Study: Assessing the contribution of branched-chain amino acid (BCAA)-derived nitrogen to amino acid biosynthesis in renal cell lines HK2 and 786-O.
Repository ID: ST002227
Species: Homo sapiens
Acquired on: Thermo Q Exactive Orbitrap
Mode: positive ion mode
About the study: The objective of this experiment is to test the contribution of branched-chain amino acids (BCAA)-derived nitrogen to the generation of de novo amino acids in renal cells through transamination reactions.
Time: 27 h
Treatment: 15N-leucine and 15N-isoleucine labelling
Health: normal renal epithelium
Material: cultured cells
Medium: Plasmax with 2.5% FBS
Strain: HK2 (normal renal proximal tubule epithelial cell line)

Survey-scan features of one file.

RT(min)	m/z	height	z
7.10	79.005	2.5e5	-
7.10	365.548	1.5e5	-
7.12	554.055	1.2e6	-
7.12	162.135	1.0e6	-
7.12	177.043	9.1e5	-
7.12	287.043	9.1e5	-
7.12	603.064	6.6e5	1
7.12	656.067	5.4e5	-
7.12	505.046	4.9e5	-
7.12	79.229	3.7e5	-
7.12	722.013	3.7e5	-
7.12	289.040	2.9e5	-
7.12	420.548	2.0e5	1
7.12	471.555	1.8e5	-
7.12	78.784	1.1e5	-
7.14	718.055	7.2e5	-
7.14	654.070	1.6e5	-
7.16	417.554	2.3e5	-
7.21	165.119	4.9e5	-
7.21	195.122	3.7e5	-
7.23	119.049	1.1e6	-
7.23	118.065	3.1e5	-
7.23	80.948	3.0e5	-
7.23	91.054	2.2e5	-
7.25	223.107	3.4e5	-
7.25	214.098	3.0e5	-
7.27	147.044	9.8e5	-
7.27	122.081	6.7e5	-
7.27	226.044	6.0e5	-
7.27	261.089	5.9e5	-
7.27	121.064	2.7e5	-
7.27	538.161	1.4e5	-
7.27	91.988	1.0e5	-
7.27	80.131	9.0e4	-
7.29	103.039	8.4e5	-
7.29	149.023	6.8e5	-
7.29	98.984	6.1e5	-
7.29	100.075	4.6e5	-
7.29	174.033	4.3e5	-
7.29	86.060	4.0e5	-
